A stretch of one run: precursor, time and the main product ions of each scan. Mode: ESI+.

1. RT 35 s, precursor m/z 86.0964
[86.0612, 27] [86.0962, 100] [86.1401, 2]

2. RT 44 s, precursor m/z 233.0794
[84.9589, 13] [86.0973, 12] [95.0493, 13] [97.0486, 12] [97.0642, 13] [100.9713, 12] [100.9909, 10] [102.9705, 12]
[115.0068, 9] [125.9898, 10] [133.0157, 10] [137.0614, 12] [137.1297, 11] [139.1110, 10] [143.9980, 20] [145.0166, 12]
[155.0416, 14] [157.9991, 10] [158.9804, 13] [159.0352, 20] [163.0291, 11] [177.0117, 11] [177.0401, 27] [183.0197, 10]
[184.0039, 14] [189.0057, 25] [190.9687, 18] [192.1118, 12] [197.1089, 11] [205.0390, 10] [207.0131, 21] [208.9764, 35]
[216.9822, 12] [217.0679, 16] [225.0348, 12] [233.0778, 100]

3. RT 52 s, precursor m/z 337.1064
[105.0328, 22] [107.0855, 9] [110.0623, 11] [116.0631, 10] [121.0144, 11] [132.9602, 10] [132.9762, 10] [136.9305, 9]
[147.0324, 13] [149.0561, 10] [159.0250, 10] [160.0459, 8] [161.9658, 18] [186.0627, 11] [187.0885, 12] [187.9600, 9]
[193.0854, 14] [195.1496, 9] [196.0191, 16] [199.0918, 10] [221.0395, 11] [233.0436, 9] [237.1003, 15] [241.1540, 8]
[252.0562, 11] [256.9909, 10] [263.1258, 10] [265.0573, 10] [276.1430, 14] [281.2756, 9] [287.0549, 9] [291.0868, 9]
[311.9899, 9] [313.0653, 9] [335.1950, 9] [337.1084, 100]

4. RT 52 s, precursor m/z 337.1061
[88.9507, 5] [98.0994, 8] [98.9811, 10] [112.0213, 9] [131.0604, 8] [151.1125, 8] [152.0685, 6] [157.0015, 10]
[160.0760, 6] [164.9652, 6] [176.9886, 8] [179.0568, 6] [186.0127, 11] [189.0043, 7] [191.0307, 13] [195.0565, 6]
[203.0031, 14] [204.0675, 8] [205.0410, 9] [210.9546, 8] [212.9850, 9] [215.0067, 7] [225.0270, 8] [234.1329, 8]
[235.9981, 7] [242.0607, 8] [246.0076, 7] [256.0929, 7] [256.9792, 6] [292.1255, 7] [303.0843, 11] [304.1638, 6]
[321.2136, 6] [332.1387, 6] [332.8845, 10] [337.1084, 100]

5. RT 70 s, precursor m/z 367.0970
[107.0526, 21] [113.0309, 16] [114.0388, 34] [115.0228, 17] [116.0471, 12] [119.0516, 16] [130.0686, 16] [133.0280, 11]
[133.0848, 11] [141.0304, 10] [153.9299, 11] [154.0666, 18] [156.0843, 23] [157.0876, 25] [160.0432, 50] [160.0796, 14]
[170.0593, 15] [181.0681, 19] [189.0719, 100] [191.0832, 17] [217.0680, 11] [229.0963, 17] [230.0877, 14] [231.0846, 12]
[247.1067, 26] [271.1053, 12] [276.1191, 12] [281.1532, 11] [286.1308, 13] [296.0742, 11] [323.1090, 59] [324.1185, 11]
[333.1087, 11] [350.1259, 16] [360.0167, 11] [365.1461, 17]

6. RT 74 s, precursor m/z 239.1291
[75.0430, 7] [84.0799, 17] [85.0671, 7] [92.9483, 7] [95.0577, 7] [105.0340, 45] [110.0274, 8] [110.0730, 35]
[119.0665, 9] [121.0640, 8] [137.0368, 9] [139.0361, 8] [139.9608, 8] [143.0697, 10] [152.9425, 7] [154.0148, 8]
[156.0763, 26] [159.0671, 7] [163.0749, 100] [165.0984, 7] [169.9910, 8] [172.0047, 9] [174.0388, 7] [178.0776, 10]
[179.1226, 8] [189.0392, 8] [189.0772, 9] [189.2017, 8] [190.0146, 7] [190.0356, 8] [195.1486, 7] [196.0071, 9]
[196.1005, 7] [196.1470, 9] [218.0133, 9] [239.1269, 7]

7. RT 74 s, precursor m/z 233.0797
[84.9605, 31] [95.0486, 5] [99.0803, 7] [100.0760, 7] [100.9712, 7] [113.9621, 9] [116.0711, 5] [116.9651, 14]
[120.9809, 5] [125.9871, 5] [128.9890, 7] [133.1084, 9] [141.9976, 8] [143.9927, 10] [144.9601, 28] [146.9693, 8]
[157.0152, 5] [161.0116, 7] [162.9707, 32] [163.0298, 5] [164.9693, 6] [165.0058, 10] [169.9273, 6] [172.0192, 8]
[174.9892, 8] [187.0046, 8] [187.1383, 6] [190.9656, 8] [192.9651, 6] [192.9980, 9] [196.0551, 6] [204.9825, 5]
[208.9757, 17] [222.9700, 6] [229.9485, 7] [233.0808, 100]

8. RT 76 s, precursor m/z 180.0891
[84.9611, 10] [97.9665, 5] [108.0446, 4] [110.0373, 8] [111.9702, 9] [112.0284, 6] [112.1463, 5] [115.9789, 3]
[118.0597, 1] [118.9378, 12] [120.9471, 3] [122.0577, 23] [123.0596, 5] [129.9734, 3] [132.9886, 5] [135.0284, 9]
[136.0851, 5] [137.0825, 13] [138.0550, 7] [139.9652, 2] [142.9752, 4] [145.0182, 8] [149.0609, 5] [152.9554, 3]
[153.8587, 5] [154.9996, 3] [155.0802, 7] [157.9712, 5] [159.9702, 3] [161.0046, 3] [163.9389, 5] [165.0626, 4]
[180.0889, 100]

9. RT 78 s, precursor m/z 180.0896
[84.9578, 16] [97.0745, 7] [97.9681, 20] [101.0604, 5] [104.0509, 11] [110.0360, 20] [120.0194, 7] [122.0573, 23]
[135.0032, 17] [135.0297, 26] [136.0385, 5] [136.9469, 8] [138.0536, 10] [140.0492, 9] [150.9894, 6] [155.9731, 6]
[161.0091, 11] [163.0292, 16] [163.0583, 3] [166.9135, 9] [180.0881, 100]

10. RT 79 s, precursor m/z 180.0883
[76.9526, 5] [84.0808, 5] [84.9616, 12] [95.9618, 3] [100.9359, 8] [102.9705, 6] [105.9590, 10] [110.0334, 15]
[118.9455, 7] [118.9998, 7] [122.0521, 7] [126.9400, 8] [127.0331, 8] [134.0024, 8] [134.9597, 6] [135.0262, 6]
[135.0585, 9] [136.9511, 8] [146.0364, 10] [153.0418, 4] [157.9740, 13] [161.0030, 6] [161.0195, 4] [162.0854, 14]
[163.0562, 10] [166.0498, 6] [180.0908, 100]

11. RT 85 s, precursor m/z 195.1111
[84.9583, 6] [88.9499, 6] [107.0488, 6] [110.0462, 6] [119.9971, 6] [125.0696, 6] [135.0415, 11] [140.9622, 4]
[144.9616, 6] [146.9973, 4] [154.0732, 6] [166.9871, 4] [167.0294, 5] [173.9818, 4] [175.9900, 6] [179.1131, 6]
[185.0314, 8] [195.1127, 100]

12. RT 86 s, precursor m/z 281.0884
[93.0717, 6] [95.0601, 19] [99.0442, 8] [100.0734, 7] [105.0335, 7] [105.0719, 5] [109.0618, 6] [110.0378, 6]
[119.0366, 6] [121.0610, 16] [122.0910, 11] [134.0315, 6] [137.0453, 100] [137.9883, 5] [138.0370, 9] [150.1216, 7]
[153.0493, 6] [154.9575, 6] [160.9899, 7] [167.1153, 6] [174.0406, 7] [176.0095, 5] [178.0485, 7] [183.1075, 7]
[193.1077, 5] [195.1114, 7] [205.0225, 5] [206.2087, 13] [223.1066, 14] [245.0886, 5] [247.0445, 9] [264.1261, 22]
[266.1404, 5] [274.9184, 6] [279.1574, 5] [281.0882, 39]

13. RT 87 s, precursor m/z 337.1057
[74.9763, 8] [84.0805, 6] [94.0627, 5] [95.0604, 6] [100.0772, 13] [102.0889, 6] [112.0874, 6] [116.0923, 7]
[122.0759, 8] [126.0375, 6] [126.9419, 6] [128.1086, 7] [132.0666, 9] [136.0782, 7] [143.0659, 5] [148.0477, 5]
[163.0832, 6] [166.0592, 7] [174.0607, 6] [176.0625, 8] [178.0743, 6] [189.0815, 13] [190.0148, 6] [196.9962, 8]
[211.1625, 6] [221.1225, 6] [238.1129, 5] [247.0732, 5] [264.9414, 5] [277.0600, 7] [278.9198, 6] [290.1595, 5]
[323.1143, 12] [329.9635, 5] [331.2284, 7] [337.1071, 100]

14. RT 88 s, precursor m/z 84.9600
[84.0440, 19] [84.9604, 100]

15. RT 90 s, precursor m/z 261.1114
[83.0492, 17] [84.0461, 19] [85.9633, 11] [86.0976, 15] [87.1021, 21] [98.0247, 14] [102.0579, 16] [105.0748, 21]
[111.0418, 12] [118.0817, 19] [118.9424, 20] [118.9817, 14] [129.1041, 15] [141.9600, 17] [142.9619, 12] [156.1083, 23]
[157.0276, 15] [163.0268, 19] [165.0564, 14] [172.9899, 15] [179.0007, 8] [184.0277, 14] [187.1459, 18] [187.9245, 12]
[191.0141, 11] [203.0223, 12] [216.1499, 15] [218.0011, 23] [219.0010, 18] [228.0370, 7] [242.0759, 13] [242.1466, 10]
[243.0596, 11] [248.8311, 10] [261.1111, 100]

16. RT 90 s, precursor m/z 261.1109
[83.0605, 12] [84.0428, 24] [86.0974, 14] [88.1082, 11] [112.0801, 14] [113.0360, 14] [128.0637, 12] [129.0002, 25]
[129.0300, 14] [130.9948, 15] [132.1023, 24] [138.0542, 12] [139.0113, 13] [140.9847, 16] [150.0908, 12] [159.9764, 15]
[160.9939, 16] [167.0208, 18] [167.1277, 13] [168.9230, 12] [170.0291, 16] [171.1164, 12] [173.1230, 12] [175.1491, 13]
[176.1148, 12] [178.9969, 14] [183.9532, 12] [187.0361, 16] [193.0365, 13] [197.1285, 18] [216.1276, 16] [219.0270, 14]
[233.0375, 17] [237.0057, 20] [242.1289, 12] [261.1133, 100]

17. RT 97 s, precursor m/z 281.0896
[87.0043, 11] [94.9556, 8] [95.0604, 8] [105.0278, 9] [109.0724, 9] [110.0364, 11] [110.9732, 11] [116.9824, 13]
[127.0408, 11] [128.9811, 8] [129.0102, 10] [136.0692, 11] [137.0465, 100] [147.0338, 8] [159.9717, 10] [161.0385, 8]
[163.0307, 12] [167.0590, 10] [174.0966, 10] [183.0585, 13] [184.0275, 9] [191.0067, 11] [193.0332, 13] [196.9031, 8]
[198.1479, 9] [209.0009, 12] [216.1197, 8] [234.0331, 9] [234.1077, 8] [235.0754, 9] [241.1366, 8] [243.8570, 12]
[255.0327, 12] [260.1783, 14] [264.1303, 13] [281.0917, 89]

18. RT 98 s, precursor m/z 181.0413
[84.0807, 26] [84.9599, 24] [90.9042, 10] [90.9462, 13] [95.9690, 10] [97.9696, 100] [99.0468, 11] [111.9665, 24]
[112.9566, 10] [113.9629, 38] [117.9799, 9] [119.0093, 18] [121.0647, 9] [122.0571, 5] [123.0432, 23] [137.1004, 6]
[139.9597, 16] [141.0330, 5] [141.9574, 22] [146.0429, 16] [153.1406, 8] [154.0086, 6] [157.9772, 5] [159.9711, 27]
[163.0643, 10] [163.0803, 12] [165.0760, 10]

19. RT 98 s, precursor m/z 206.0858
[84.0821, 16] [84.9589, 100] [87.0217, 20] [88.0174, 13] [111.0801, 13] [115.0232, 15] [117.9390, 17] [121.0136, 19]
[121.0675, 17] [126.0873, 20] [126.9895, 15] [129.9623, 17] [136.9549, 59] [141.9504, 14] [142.0701, 96] [143.0554, 23]
[145.0255, 20] [149.9666, 16] [159.9868, 18] [160.0814, 23] [161.0147, 19] [162.0768, 16] [163.0281, 38] [163.9443, 23]
[165.1365, 22] [170.0612, 15] [173.0436, 17] [181.0381, 38] [184.9807, 16] [187.0458, 21] [188.0769, 72] [189.0822, 18]
[190.0762, 14] [191.0887, 21] [201.0462, 23] [206.0873, 54]

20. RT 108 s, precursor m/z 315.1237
[77.0318, 5] [83.0857, 4] [86.0968, 14] [100.0782, 5] [105.0340, 38] [115.0421, 4] [122.0678, 6] [131.0010, 6]
[142.9810, 5] [149.0609, 100] [150.0646, 7] [150.9686, 4] [152.9686, 4] [161.9972, 6] [164.9860, 5] [166.1027, 6]
[168.0762, 8] [169.0173, 4] [177.0136, 4] [193.1151, 5] [200.1415, 6] [204.9799, 5] [207.0726, 6] [211.1682, 4]
[213.0740, 7] [215.1169, 5] [219.2000, 5] [239.0449, 5] [240.0021, 4] [247.0763, 5] [248.0177, 5] [268.0123, 4]
[279.2341, 4] [279.2622, 4] [280.1564, 5] [296.1956, 4]

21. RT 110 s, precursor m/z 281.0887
[77.0372, 8] [80.0490, 7] [82.0671, 5] [85.0312, 7] [91.0568, 7] [116.9612, 14] [119.0361, 7] [121.0667, 18]
[127.1351, 6] [130.9803, 8] [134.0945, 6] [137.0477, 100] [138.0429, 5] [138.0598, 6] [143.0690, 5] [146.0806, 6]
[148.1248, 6] [149.0150, 7] [153.1318, 9] [160.0809, 7] [163.0612, 5] [175.0227, 6] [179.0452, 7] [180.9794, 5]
[191.1765, 5] [205.0961, 7] [207.9559, 7] [219.0910, 8] [223.1102, 25] [224.1071, 7] [225.0205, 5] [228.0390, 6]
[247.2463, 7] [265.8935, 8] [266.1392, 15] [281.0851, 15]

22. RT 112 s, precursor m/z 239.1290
[84.0800, 17] [85.0107, 21] [88.0219, 22] [92.9496, 17] [97.0409, 16] [97.9673, 20] [104.0729, 21] [105.0350, 40]
[110.0617, 16] [110.0727, 16] [113.0227, 21] [115.0336, 15] [124.0669, 17] [137.0504, 15] [140.0780, 15] [143.0722, 16]
[149.0107, 15] [149.0566, 22] [150.0714, 26] [150.9908, 23] [153.9617, 16] [163.0465, 16] [163.0791, 100] [168.9246, 15]
[177.0586, 16] [179.0004, 21] [184.0552, 16] [187.0759, 17] [189.0496, 13] [196.1095, 17] [203.1332, 20] [204.0644, 14]
[208.9022, 16] [219.0542, 18] [222.0826, 20] [222.1608, 14]

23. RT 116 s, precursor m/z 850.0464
[155.9814, 4] [164.9606, 3] [173.9962, 6] [212.9110, 5] [225.9365, 5] [227.9281, 12] [228.8832, 3] [228.9097, 5]
[236.9693, 6] [245.9341, 9] [248.9243, 4] [295.9949, 3] [316.8597, 3] [319.9303, 4] [357.9601, 5] [359.9557, 4]
[440.3387, 4] [523.9661, 7] [563.9748, 3] [573.0219, 4] [583.9767, 3] [675.4907, 3] [675.9764, 20] [676.9861, 4]
[694.0000, 7] [695.9942, 4] [807.8651, 4] [808.0037, 100] [809.0061, 15] [810.0065, 4] [850.0400, 5]

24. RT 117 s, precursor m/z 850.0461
[125.9908, 4] [149.9448, 4] [162.9626, 3] [175.9916, 17] [227.9229, 9] [228.9132, 5] [233.0761, 7] [234.9647, 8]
[236.9564, 6] [243.9452, 5] [245.9366, 7] [246.9177, 5] [247.9339, 4] [248.9249, 3] [269.9357, 3] [287.9901, 3]
[299.9346, 6] [330.9539, 4] [342.8565, 3] [355.9589, 4] [359.9483, 3] [379.0268, 4] [461.9594, 3] [523.9495, 3]
[555.0554, 3] [619.0425, 4] [674.5009, 3] [675.9754, 19] [808.0039, 100] [809.0079, 13] [850.0578, 8]

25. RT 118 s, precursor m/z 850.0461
[153.9921, 3] [154.0221, 4] [167.9456, 6] [175.9886, 5] [185.9490, 6] [195.9519, 3] [212.9135, 5] [227.9280, 5]
[228.9116, 5] [244.9057, 4] [245.9375, 7] [248.9196, 7] [259.9473, 3] [261.1114, 4] [298.9051, 3] [310.0533, 3]
[316.1294, 3] [317.9402, 4] [319.9363, 8] [322.8654, 3] [328.9665, 4] [339.9449, 7] [349.9841, 4] [382.1354, 4]
[431.9582, 7] [451.9681, 4] [509.5285, 5] [539.7278, 4] [563.9781, 4] [675.9935, 5] [712.3954, 3] [792.6094, 3]
[807.9137, 5] [807.9966, 100] [809.0155, 25] [850.0514, 10]

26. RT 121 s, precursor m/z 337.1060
[100.0727, 8] [107.0461, 8] [115.9907, 9] [118.0864, 9] [124.1002, 7] [130.9811, 9] [132.1026, 6] [132.9743, 6]
[133.0322, 9] [151.0671, 10] [160.0415, 10] [175.0045, 8] [177.0108, 9] [184.9453, 7] [201.9156, 12] [205.0143, 12]
[205.0562, 11] [209.1282, 7] [222.0385, 5] [225.0280, 6] [229.0474, 8] [232.0796, 7] [238.8694, 9] [243.0853, 8]
[248.1800, 9] [249.0515, 9] [260.9350, 7] [281.1541, 6] [283.1324, 6] [292.1284, 8] [304.8895, 5] [321.1899, 9]
[323.1070, 9] [334.8913, 7] [335.2375, 5] [337.1035, 100]

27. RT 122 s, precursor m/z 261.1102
[86.0965, 19] [112.0488, 11] [116.0324, 12] [129.0943, 10] [131.1214, 13] [131.9714, 18] [132.9946, 15] [134.9574, 11]
[136.9598, 13] [141.9601, 14] [143.1174, 31] [143.9754, 12] [149.0972, 13] [150.0139, 15] [160.0343, 13] [167.0264, 12]
[172.0771, 14] [174.9649, 20] [174.9933, 21] [176.9840, 13] [177.8994, 15] [184.9554, 12] [186.1177, 13] [191.0253, 13]
[191.0434, 11] [193.1066, 10] [194.9918, 10] [200.1069, 12] [215.1419, 11] [219.0168, 11] [220.9706, 14] [223.0477, 12]
[225.0293, 14] [240.0057, 18] [241.9746, 14] [261.1114, 100]

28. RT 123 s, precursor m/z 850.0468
[132.0244, 4] [153.0100, 5] [161.0049, 4] [164.9588, 4] [182.9724, 5] [185.9493, 4] [205.9305, 5] [210.0557, 4]
[212.9186, 5] [212.9932, 5] [225.9348, 6] [227.9270, 5] [228.9079, 6] [236.9594, 7] [244.9189, 5] [245.9367, 13]
[246.9236, 6] [248.9124, 6] [274.9293, 5] [299.9294, 7] [381.1234, 5] [451.9472, 5] [523.9548, 6] [543.9554, 15]
[547.7158, 5] [563.9758, 6] [583.9827, 7] [635.9678, 5] [675.9709, 7] [677.9788, 5] [696.0122, 6] [807.0745, 5]
[808.0008, 100] [808.9974, 14] [810.0088, 7] [850.0381, 13]

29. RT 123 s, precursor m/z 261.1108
[86.0957, 13] [86.9747, 6] [98.9733, 10] [110.9500, 8] [114.9646, 10] [131.0014, 15] [136.9601, 8] [143.1180, 11]
[146.9926, 12] [148.0607, 11] [156.1008, 14] [160.9830, 11] [172.9596, 10] [177.0035, 8] [178.9996, 23] [183.0164, 12]
[184.9479, 12] [186.9831, 12] [187.0603, 9] [191.0056, 12] [194.9447, 7] [202.0395, 8] [204.0680, 11] [204.9782, 12]
[212.9552, 16] [216.1174, 7] [217.9869, 10] [219.1891, 7] [233.0749, 7] [235.0200, 7] [235.0284, 9] [240.1268, 14]
[242.1409, 8] [242.7584, 8] [244.9622, 15] [261.1133, 100]

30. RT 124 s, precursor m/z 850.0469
[101.9937, 4] [151.9915, 3] [153.0006, 4] [164.9588, 7] [173.0131, 4] [182.9667, 7] [227.9259, 10] [230.9314, 4]
[234.9703, 7] [246.9252, 5] [247.9211, 7] [248.9159, 6] [256.9580, 5] [268.9228, 4] [282.9795, 4] [288.0363, 5]
[326.3909, 4] [327.9258, 4] [357.9589, 4] [367.0171, 4] [372.8702, 4] [441.9930, 4] [451.9505, 9] [469.9492, 4]
[504.4284, 4] [543.9555, 6] [544.9793, 3] [563.9728, 5] [655.9734, 8] [670.9350, 4] [675.9850, 15] [807.9102, 5]
[808.0023, 100] [809.0142, 24] [841.5695, 4] [850.0442, 14]

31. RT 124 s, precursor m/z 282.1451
[81.0684, 15] [82.9796, 14] [84.0883, 12] [93.0729, 17] [95.0607, 49] [97.0634, 15] [99.0415, 16] [110.0598, 16]
[116.9610, 16] [121.0634, 100] [136.0758, 48] [137.0477, 57] [151.0558, 24] [157.1331, 14] [158.9984, 15] [161.0805, 21]
[164.1422, 14] [167.0285, 14] [171.1093, 13] [192.0028, 19] [194.1352, 12] [203.0598, 18] [203.8737, 12] [205.0941, 18]
[208.1024, 16] [222.1257, 12] [223.1055, 58] [225.0651, 16] [231.9327, 15] [246.9206, 12] [247.0286, 13] [252.1695, 15]
[264.1308, 18] [266.1334, 47] [267.1467, 13] [282.1479, 32]

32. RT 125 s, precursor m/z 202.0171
[84.9591, 36] [97.9702, 43] [99.0428, 7] [100.9688, 10] [110.9784, 14] [113.9659, 18] [114.9564, 10] [116.9781, 16]
[118.9469, 15] [123.0059, 10] [129.0526, 17] [133.0203, 21] [141.9576, 56] [143.0394, 21] [145.9305, 16] [148.9882, 19]
[149.0647, 5] [150.0800, 15] [150.9555, 13] [153.0927, 19] [154.9659, 15] [155.0076, 11] [158.0844, 16] [159.9708, 100]
[160.9951, 12] [161.1107, 20] [175.0387, 9] [177.9575, 15] [181.0348, 12] [185.0564, 10] [188.9757, 15]

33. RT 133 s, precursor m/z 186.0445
[81.0677, 11] [84.9386, 10] [84.9594, 100] [86.0978, 11] [97.9666, 22] [102.9679, 4] [113.9645, 10] [116.9718, 11]
[117.9811, 9] [125.9882, 27] [126.9636, 10] [127.9713, 13] [132.9769, 15] [135.0416, 10] [139.0746, 4] [141.9525, 5]
[142.1197, 10] [143.9948, 6] [144.0053, 8] [146.9745, 7] [148.9793, 25] [159.8488, 6] [159.9704, 11] [161.9685, 20]
[163.0236, 8] [164.9872, 8] [168.0378, 8] [170.1243, 9] [171.1116, 4]

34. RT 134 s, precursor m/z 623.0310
[122.0016, 19] [167.9387, 29] [168.9686, 17] [185.9513, 25] [186.9614, 19] [204.9750, 18] [212.9148, 20] [225.9321, 26]
[226.9126, 21] [226.9758, 24] [227.9294, 18] [229.9207, 18] [243.9395, 31] [245.9362, 76] [247.9300, 57] [267.9444, 42]
[268.9871, 17] [269.9371, 45] [270.9391, 17] [287.9472, 40] [288.9240, 29] [289.9454, 22] [290.9255, 33] [312.9246, 17]
[329.9538, 33] [331.9536, 28] [351.9594, 22] [373.9500, 24] [393.9762, 42] [413.9776, 29] [415.9749, 18] [455.9850, 28]
[475.9946, 29] [540.0117, 35] [541.0176, 21] [623.0327, 100]

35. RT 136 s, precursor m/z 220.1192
[75.0242, 6] [85.0660, 11] [86.9934, 7] [90.0559, 75] [91.0582, 9] [100.9970, 7] [103.0754, 20] [105.0341, 9]
[112.0947, 6] [118.9399, 18] [119.0748, 9] [127.0077, 7] [128.9862, 7] [129.0713, 7] [130.9809, 8] [131.0010, 8]
[136.9543, 11] [149.0116, 9] [149.0505, 9] [158.0991, 11] [159.0823, 8] [160.0951, 7] [169.0698, 8] [174.9915, 9]
[176.1077, 38] [176.9883, 14] [177.9583, 6] [178.9913, 7] [179.0139, 8] [184.1004, 47] [189.2034, 7] [192.9981, 6]
[202.1070, 48] [203.1113, 7] [211.0202, 12] [220.1214, 100]

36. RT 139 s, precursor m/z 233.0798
[84.9587, 24] [92.0164, 4] [100.9374, 3] [100.9691, 6] [102.9723, 5] [117.0577, 4] [120.0263, 3] [125.9858, 13]
[128.0746, 4] [128.9841, 6] [144.1004, 5] [144.9549, 6] [145.0166, 5] [154.0855, 3] [161.0156, 3] [162.0108, 3]
[162.9690, 14] [163.0280, 10] [164.9797, 6] [165.0096, 3] [169.0284, 7] [174.1169, 4] [174.9914, 6] [180.9801, 11]
[181.0440, 13] [181.0781, 4] [183.0221, 5] [190.9648, 6] [192.9796, 5] [192.9995, 6] [195.0034, 4] [204.9740, 4]
[211.0147, 5] [211.0424, 4] [214.1143, 7] [233.0813, 100]

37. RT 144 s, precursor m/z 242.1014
[81.0319, 10] [93.0645, 13] [106.9395, 9] [112.0436, 14] [113.9645, 10] [115.0368, 9] [118.9429, 7] [121.1009, 13]
[124.1004, 9] [128.0457, 9] [141.1017, 7] [141.9608, 10] [146.9653, 6] [148.9921, 12] [150.9705, 9] [151.0983, 9]
[152.0328, 11] [158.9812, 10] [159.9677, 16] [168.1089, 6] [169.0265, 10] [181.0914, 11] [182.9621, 12] [184.1751, 9]
[185.1151, 11] [189.1268, 9] [194.9818, 8] [198.0532, 9] [202.0331, 5] [219.0343, 10] [220.9742, 13] [221.0199, 7]
[225.0700, 10] [226.1529, 14] [231.0536, 8] [242.1035, 100]

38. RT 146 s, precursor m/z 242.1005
[95.0608, 11] [109.0635, 5] [111.0617, 7] [111.0874, 7] [112.0370, 6] [112.9947, 9] [113.9653, 12] [114.0904, 7]
[118.9419, 7] [128.1068, 4] [133.9899, 9] [135.0016, 5] [137.1037, 11] [138.0910, 6] [141.9576, 13] [147.0110, 6]
[149.0984, 3] [153.0532, 8] [154.9638, 8] [154.9967, 6] [159.0072, 6] [161.1370, 8] [167.0285, 5] [167.1063, 5]
[170.9835, 8] [171.0643, 3] [180.9355, 6] [202.0339, 5] [218.0137, 7] [224.0882, 4] [224.1556, 7] [225.1143, 4]
[226.1489, 7] [240.1306, 8] [242.1034, 100]

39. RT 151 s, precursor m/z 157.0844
[83.0852, 5] [95.0508, 6] [95.9725, 3] [97.0647, 5] [97.0979, 4] [98.0593, 5] [111.0267, 7] [113.0561, 6]
[115.9648, 6] [117.0601, 5] [120.0262, 5] [129.9353, 4] [131.0685, 9] [132.0795, 13] [134.0633, 9] [135.9564, 4]
[140.9973, 2] [141.0171, 5] [142.1292, 7] [143.0485, 7] [157.0828, 100]

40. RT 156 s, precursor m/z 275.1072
[79.0583, 5] [80.0489, 5] [82.0667, 6] [86.0948, 10] [87.0261, 5] [97.0652, 5] [98.0594, 6] [99.0774, 5]
[114.0380, 100] [116.0717, 79] [121.0646, 13] [124.0063, 6] [128.1081, 9] [129.0612, 5] [129.1030, 6] [132.0148, 6]
[132.0490, 51] [132.1031, 8] [134.0815, 6] [136.0706, 5] [143.0690, 5] [145.1361, 6] [146.0812, 5] [157.0979, 11]
[157.1342, 9] [170.0785, 5] [180.1106, 7] [189.0895, 6] [232.0697, 4] [233.1838, 6] [247.1069, 6] [257.0951, 51]
[258.1020, 7] [258.1769, 9] [259.0902, 5] [275.1090, 70]

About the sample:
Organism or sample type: Homo sapiens
MS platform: maXis
Study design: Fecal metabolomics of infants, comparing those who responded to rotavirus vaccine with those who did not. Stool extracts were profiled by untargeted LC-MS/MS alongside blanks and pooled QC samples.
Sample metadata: clinical group: rotavirus vaccine non-responder; cesarean delivery: No; extract: 90% ethanol; treatment: antibiotic use: <1 week; material: stool
Project: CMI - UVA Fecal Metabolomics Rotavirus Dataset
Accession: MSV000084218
